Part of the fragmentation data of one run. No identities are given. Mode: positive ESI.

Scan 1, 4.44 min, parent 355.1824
strong (>30%): 167.1035 171.1363 173.0966 199.0817 229.1988 236.9902 272.0954 273.2101 282.1961 289.2163 300.1999 307.2988 319.1461 335.2175 338.1865 353.2291
medium (5-30%): 144.1336 256.1867 315.1598 336.2145 339.1544

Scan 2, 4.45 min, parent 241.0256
strong (>30%): 241.0251
medium (5-30%): 110.0727 139.0775 160.9931 185.0290 227.9367

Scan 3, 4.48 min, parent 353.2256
strong (>30%): 135.0922 243.2153 244.2075 249.1114 250.1407 254.2012 259.1265 271.2103 287.1983 289.2187 317.1669 317.2109 333.2086 335.2228 351.2143 353.2309
medium (5-30%): 93.0750 191.1349 206.1396 253.1908 269.1575 335.1784

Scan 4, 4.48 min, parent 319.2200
strong (>30%): 161.0967 197.1321 211.1474 255.2088 271.2067 272.2068 273.2193 279.1963 301.2187 317.2049
medium (5-30%): 194.1342 205.1290 209.1324 215.1847 221.1154 227.1851 253.1947 276.1710 299.2012 300.1994 300.2447 302.2240

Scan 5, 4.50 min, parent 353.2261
strong (>30%): 243.2118 289.2149 307.2293 335.2233 336.2263
medium (5-30%): 135.1187 156.1465 163.1470 173.1320 244.2168 253.1908 261.2229 262.2242 271.2051 290.2213 305.2115 308.2346 317.2152 333.2097 334.2077 351.2183 353.2266

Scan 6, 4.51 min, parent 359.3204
strong (>30%): 240.2314 359.3222
medium (5-30%): 144.0872 149.0941 179.0354 181.1197 193.0483 197.0747 205.1348 207.1391 231.1416 241.2379 254.2033 274.1947 301.2131 302.0773 324.1363 326.2319 343.1648 343.1971 357.0668 357.2022

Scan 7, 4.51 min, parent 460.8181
strong (>30%): 89.0628 103.0781 115.0750 133.0860 143.0926 161.1118 171.1018 177.1150 178.1163 198.1384 198.2264 231.1475 251.1411 330.3062 347.1996 348.3098 361.1472 387.2134 403.1101 429.2225 435.1761 459.2757

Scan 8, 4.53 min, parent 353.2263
strong (>30%): 261.2238 271.2039 289.2158 307.2301 335.2207
medium (5-30%): 145.1036 159.1178 173.1330 175.1509 187.1496 243.2085 244.2119 262.2234 269.1854 289.1792 290.2129 294.1792 317.2126 336.2216 337.2335 351.2123 353.2260

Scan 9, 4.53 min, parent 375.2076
strong (>30%): 375.2130
medium (5-30%): 103.0781 147.1844 155.1005 161.0948 166.1245 183.1311 197.0727 219.1652 231.0973 242.0448 258.2072 270.2443 293.1773 297.2201 303.1364 306.2018 322.0263 341.0603 350.2562 373.1743 373.2227

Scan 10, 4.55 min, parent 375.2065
strong (>30%): 89.0648 147.0858 177.1187 190.1480 202.1379 204.0992 205.1470 253.0350 269.2316 278.1210 281.2386 283.1851 298.2791 311.2275 315.2977 319.1890 333.1923 354.2838 359.1697 373.1046 373.2010 373.3051

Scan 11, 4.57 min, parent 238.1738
strong (>30%): 123.1148 156.0163 172.9735 179.1100 220.1458
medium (5-30%): 142.1474

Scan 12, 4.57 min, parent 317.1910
strong (>30%): 111.0442 129.0551 153.1269 171.1379 217.1315 273.2216 281.1719 299.1881
medium (5-30%): 102.0696 161.1340 187.1603 189.1515 212.1544 218.1710 226.2190 231.1394 255.1597 271.1710 271.2020 300.2495 301.2254 315.1354

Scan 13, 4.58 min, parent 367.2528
strong (>30%): 87.0476 99.0784 145.0848 147.1159 153.0761 167.1023 189.1247 211.1491 214.1672 255.1414 261.2119 262.0082 263.2416 277.1193 285.1839 287.2081 289.1910 304.1886 305.2124 321.2072 331.1838 351.2075

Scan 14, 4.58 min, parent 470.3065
strong (>30%): 133.0846 228.1272 307.1770 335.2333 470.3091
medium (5-30%): 80.9492 131.1066 135.0818 144.0694 147.1177 166.0974 177.1130 177.1587 193.0558 229.0588 242.1027 356.2440 357.1351 374.1690 429.2607 451.2795 451.8073

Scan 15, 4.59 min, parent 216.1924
strong (>30%): 216.1959
medium (5-30%): 198.1864 199.1689
weak (<5%): 121.1008 155.1425 165.0700 200.9658

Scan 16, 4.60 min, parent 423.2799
strong (>30%): 240.2311
medium (5-30%): 133.0846 241.2362 421.2487
weak (<5%): 101.0633 155.1085 175.1358 194.1267 204.1547 215.1307 233.1521 254.2177 257.2272 419.1689 420.7345

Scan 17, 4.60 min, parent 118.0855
strong (>30%): 118.0895
medium (5-30%): 91.0555
weak (<5%): 99.7858

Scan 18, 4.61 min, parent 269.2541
strong (>30%): 269.2578
medium (5-30%): 147.1597 161.1358 165.0949 166.1390 213.1180 226.0935 227.1889 242.1186 251.1980
weak (<5%): 252.9844

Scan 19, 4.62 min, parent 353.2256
strong (>30%): 261.2220 307.2280 333.2068 335.2206
medium (5-30%): 113.0954 159.1169 163.1491 174.1363 175.1474 187.1502 195.1371 241.1976 243.2092 262.2266 269.1915 287.2004 289.2186 290.2155 308.2298 318.2197 334.2145 336.2269

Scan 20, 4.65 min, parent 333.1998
strong (>30%): 173.1324 259.2057 269.1927 287.1986 289.2167 305.2120 317.2159
medium (5-30%): 140.1203 165.0656 165.0872 184.1385 189.1641 191.1181 219.1344 227.0816 228.2293 241.1951 271.2076 279.2300 289.1263 289.1766 303.1946

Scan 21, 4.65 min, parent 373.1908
strong (>30%): 371.2419 373.1954
medium (5-30%): 143.0682 220.8283 261.2221 271.0756 273.1458 273.1830 280.2423 283.2523 289.2230 325.1244 325.2299 339.2191 354.0824 355.2710 357.2022 371.1775
weak (<5%): 195.1511 208.1346 327.0974

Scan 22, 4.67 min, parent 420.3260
strong (>30%): 146.0788 164.1153 190.1040 207.1036 210.2206 270.2462 303.1662 328.3436 341.1224 385.2999 406.2126
medium (5-30%): 150.0898 167.1429 206.1365 218.1270 252.1456 257.2675 296.2546 302.2831 358.2850 360.1565 418.3092

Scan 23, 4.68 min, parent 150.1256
strong (>30%): 150.1293
medium (5-30%): 91.0562 92.0574 119.0843 119.1013 120.0894

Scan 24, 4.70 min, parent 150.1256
strong (>30%): 91.0556 150.1295
medium (5-30%): 89.9413 119.0871
weak (<5%): 128.1078

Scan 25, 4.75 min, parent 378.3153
strong (>30%): 286.2749 287.2735 376.3471
medium (5-30%): 151.0730 162.0994 185.0454 191.1402 206.1361 210.1315 271.2433 272.2589 281.2451 297.1826 320.8773 341.2133 342.1929 359.2251 360.3008 363.1823 364.1799 376.3087 376.3812

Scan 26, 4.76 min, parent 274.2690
strong (>30%): 274.2730
medium (5-30%): 212.2361
weak (<5%): 106.0897 123.0804 123.1265 174.1340 193.1153 202.8737 213.2401 220.9915 229.1300 255.1624 256.2646 272.0833

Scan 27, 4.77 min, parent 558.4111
strong (>30%): 103.0759 117.0911 131.0710 133.0990 161.1190 197.1360 210.1137 233.1383 233.1780 297.1219 298.2368 351.2117 541.4013 556.3591
medium (5-30%): 219.9588 229.1371 235.1568 261.1407 356.1874 385.0987 475.1515 519.2763

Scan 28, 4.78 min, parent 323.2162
strong (>30%): 173.1327 259.2062
medium (5-30%): 157.1008 219.1397 241.1954 260.2087 277.2182 287.2016 305.2104
weak (<5%): 105.0703 141.0921 149.1306 179.1447 185.1326 259.1660 288.2076 306.2209 321.2533

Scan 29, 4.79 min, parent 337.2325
strong (>30%): 173.1324 245.2249 255.2125 273.2162 289.2213 291.2300 301.2143 317.2108 319.2267
medium (5-30%): 109.1044 121.1069 153.0694 153.1013 186.1376 189.1598 201.1651 243.1349 274.2228 290.2158 301.1834 318.2161 335.2214

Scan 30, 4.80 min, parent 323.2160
strong (>30%): 173.1324 259.2056 305.2115
medium (5-30%): 169.1232 174.1328 241.1954 260.2101 277.2161 287.2000 306.2160
weak (<5%): 121.1007 149.1364 161.1336 219.1367 237.1453 238.1493 275.1996

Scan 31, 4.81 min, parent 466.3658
strong (>30%): 286.2747 374.3279
medium (5-30%): 115.0708 159.1273 176.1299 177.1378 212.2328 228.1195 290.2705 298.1863 330.3047 331.2973 344.3174 360.3079 375.3293 376.3275 378.2082 378.3260 405.2871 427.1392 450.3297 464.3895

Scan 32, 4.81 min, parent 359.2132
strong (>30%): 115.0794 165.1621 185.0605 242.1417 273.2239 277.1820 294.1663 295.2006 300.2907 319.2274 323.1888 339.2243 341.2099 342.2081 357.2059 357.3048
medium (5-30%): 107.0896 124.9985 159.1099 245.2262 259.1522 330.1013

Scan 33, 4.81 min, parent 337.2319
strong (>30%): 245.2271 255.2102 273.2216 291.2314 301.2154 319.2245
medium (5-30%): 95.0854 109.1038 123.1164 135.1157 149.1302 193.1229 203.1824 246.2313 256.2189 271.2004 274.2247 292.2372 302.2203 317.2125 320.2355 335.2208

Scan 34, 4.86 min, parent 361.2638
strong (>30%): 226.2168
medium (5-30%): 227.2206

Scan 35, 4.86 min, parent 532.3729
strong (>30%): 364.1935
medium (5-30%): 87.0448 129.0873 133.0859 143.1080 156.0688 172.0984 175.0981 192.0739 195.1061 243.1199 298.1335 355.2625 363.2385 365.2026 401.3035 444.3282 445.3358 498.3240 529.3398 530.2516 530.3665

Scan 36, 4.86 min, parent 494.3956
strong (>30%): 256.2616 300.2903
medium (5-30%): 89.0584 101.0598 103.0761 133.0858 142.0665 146.1148 199.1243 228.1180 228.1389 286.9183 289.1730 329.1823 344.3169 355.1526 366.2473 388.3399 389.3506 432.3755 476.3936 492.3481

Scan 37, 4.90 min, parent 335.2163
strong (>30%): 253.1957 271.2071 317.2119 335.2211
medium (5-30%): 113.0971 144.0918 169.1051 175.1497 185.1306 187.1529 191.1407 193.1209 197.1326 243.2123 272.2072 273.2194 287.1956 289.2180 290.2192 299.1967 307.2291 318.2135

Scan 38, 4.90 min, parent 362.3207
strong (>30%): 212.2400 226.2167
medium (5-30%): 89.0646 133.0896 213.2396 218.0802 219.0753 233.1185 253.2144 255.2078 270.2919 301.2062 318.2339 360.2272
weak (<5%): 183.1464 241.1064 295.1743 302.2795 316.9071 320.1532 360.2981

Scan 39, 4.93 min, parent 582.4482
strong (>30%): 133.0857 206.0594 388.3387 432.3694
medium (5-30%): 121.0955 173.1148 223.1550 235.1637 237.0886 242.1126 262.0618 272.1548 305.1694 308.2164 319.2597 331.1903 331.7188 389.3382 437.2064 506.1468 563.1176 580.3022

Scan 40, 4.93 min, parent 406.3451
strong (>30%): 212.2370
medium (5-30%): 213.2499

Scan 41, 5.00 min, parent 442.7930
strong (>30%): 121.1035 131.0681 172.1388 178.1635 196.0242 212.2496 213.1163 222.1920 276.1776 286.7175 307.2648 329.1594 334.2562 339.0965 348.1661 358.7080 365.1877 397.2122 403.1431 405.2331 412.1236 440.4144

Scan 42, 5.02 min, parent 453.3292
strong (>30%): 219.1760 407.3300 453.3353
medium (5-30%): 89.0624 133.1020 145.1032 187.1484 189.1621 191.1452 201.1638 213.1625 215.1847 233.1917 235.1717 247.1695 261.1859 267.2115 408.3370 409.3485 435.3226
weak (<5%): 269.2188 436.3303

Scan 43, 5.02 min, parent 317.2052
strong (>30%): 253.1950 271.2040
medium (5-30%): 93.0699 109.1055 131.0877 171.0906 173.1355 174.1362 197.1318 199.1481 215.1429 215.1846 223.0880 243.1413 243.2177 254.2482 255.2130 256.1823 273.1775 281.1924 299.1968 301.2126

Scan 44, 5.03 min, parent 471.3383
strong (>30%): 93.0875 133.1033 145.0861 159.1105 189.1632 191.1348 193.0478 201.1610 203.1781 227.1653 230.2528 261.1764 396.7821 411.2290 427.2464 429.1133 429.1591 430.1410 436.3217 441.0276 453.3233 469.8062

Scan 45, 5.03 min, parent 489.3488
strong (>30%): 93.0411 93.0676 107.0851 133.0871 187.1118 200.1025 219.0520 228.1215 232.0259 244.1160 283.1726 288.0766 307.1653 336.1413 374.1927 375.2614 446.8337 447.2251 471.3493 473.1364 474.1502 487.3246

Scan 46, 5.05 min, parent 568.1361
strong (>30%): 79.0542 131.0714 193.0507 228.1277 229.1357 230.2478 233.1541 245.0982 259.1321 266.1863 307.1732 341.0985 361.2059 370.7864 385.0920 388.3440 404.2231 451.2060 530.0447 552.1191 565.3285 566.3292

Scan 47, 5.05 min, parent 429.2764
strong (>30%): 429.2827
medium (5-30%): 85.0646 111.0482 147.1041 171.1185 181.1667 194.0901 205.0230 215.1220 221.1169 228.1204 266.1431 277.1735 330.0774 356.1277 393.2667 396.2858 397.2277 400.1520 413.3052 427.2797
weak (<5%): 237.0722

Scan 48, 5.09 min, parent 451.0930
strong (>30%): 133.0867 200.1085 218.9794 219.9274 262.1542 268.1145 271.2521 273.1875 296.2303 303.1499 353.2858 359.2175 380.3777 381.2427 392.2615 407.2156 407.3120 417.3156 431.1830 449.2350 449.2757 449.3690

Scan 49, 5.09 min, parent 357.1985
strong (>30%): 99.1191 183.1766 189.1095 219.1375 223.1387 241.1397 243.2211 255.0667 263.1078 279.1225 299.1933 301.1756 302.2198 314.7265 315.1556 317.2076 321.2335 334.1270 337.1796 339.2016 339.2277 355.2871

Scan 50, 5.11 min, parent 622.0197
strong (>30%): 622.0285
weak (<5%): 129.0551 143.0145 181.0799 210.9182 237.0810 246.9203 269.9405 274.9111 289.9456 292.9222 296.0381 303.1989 320.1037 333.1524 393.9675 415.9647 540.0151 558.0187 583.3074 592.2838 619.3996

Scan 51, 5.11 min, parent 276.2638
strong (>30%): 91.0534 119.0990 150.1340 151.0784 184.0713 184.2058 185.2109 193.9769 217.0504 227.0823 229.1572 274.2795
medium (5-30%): 163.2077

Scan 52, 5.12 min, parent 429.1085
strong (>30%): 149.0262 172.0562 180.1361 205.0117 226.2557 249.1435 280.1721 297.2273 339.2605 340.0011 341.1207 351.1811 370.0779 378.1073 386.0974 395.1805 396.2770 421.1277 426.2331 427.2509 427.3384 429.1100

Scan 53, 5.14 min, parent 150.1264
strong (>30%): 150.1284
medium (5-30%): 91.0614

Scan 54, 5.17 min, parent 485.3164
strong (>30%): 228.1206 485.3216
medium (5-30%): 161.1196 183.1748 189.1657 205.1439 213.0976 217.1671 219.1693 237.0850 244.2213 291.1949 329.7518 371.2341 378.1434 411.2898 413.2304 460.1442 465.3408 466.2553 467.3089 483.3433

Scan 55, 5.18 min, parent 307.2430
strong (>30%): 89.0616 307.2458
medium (5-30%): 89.1064 109.1002 113.1350 133.0818 151.0952 157.1543 167.1095 177.1086 195.1211 195.1658 195.2300 201.1871 215.1852 238.1499 239.1560 261.0587 261.2323 289.2158 305.2110
weak (<5%): 89.0836

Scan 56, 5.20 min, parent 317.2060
strong (>30%): 271.2071
medium (5-30%): 131.0865 165.1246 169.1028 173.1345 174.1364 185.1342 199.1502 211.1489 213.1272 215.1395 229.1566 243.1394 243.2168 253.1975 255.2063 256.1839 257.1884 272.2068 273.2251 275.1760 300.2025

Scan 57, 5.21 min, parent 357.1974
strong (>30%): 339.1930
medium (5-30%): 171.0970 185.0822 205.0141 246.1599 246.2283 253.1905 316.1923 317.2234 320.2352 334.1100 338.2978 340.1816 342.2509 355.1502 355.2078
weak (<5%): 281.0057

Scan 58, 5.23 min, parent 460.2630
strong (>30%): 119.0865 415.2083 460.2694
medium (5-30%): 120.0906 129.0586 133.0863 135.0809 136.0827 281.1373 397.1977 415.2785 416.2154 458.3225
weak (<5%): 103.0761 107.0796 263.1361 264.2358 317.2145 366.2172 441.3314 452.7542 457.3657

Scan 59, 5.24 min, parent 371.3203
strong (>30%): 268.2626
medium (5-30%): 137.0981 193.1253 203.0078 244.2164 246.1644 253.2179 268.0010 269.2643 289.2230 290.2081 290.2955 346.2989 352.2613 355.9660
weak (<5%): 175.0789 203.1419 220.1426 243.0284 288.8430 353.3245 354.2340

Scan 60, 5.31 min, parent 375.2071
strong (>30%): 171.1082 180.1408 186.1118 191.1740 194.1393 206.1406 219.1709 227.1242 227.2058 244.2286 270.2444 287.2079 311.1914 315.2004 322.1468 329.1967 333.2057 338.1414 339.1631 353.0873 373.1988 373.2465

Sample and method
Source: Homo sapiens
Instrument: maXis
Preparation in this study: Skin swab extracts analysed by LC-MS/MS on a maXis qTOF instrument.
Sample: material: skin swab extract
Title: skin swabs
Tags: skin swabs, lesions
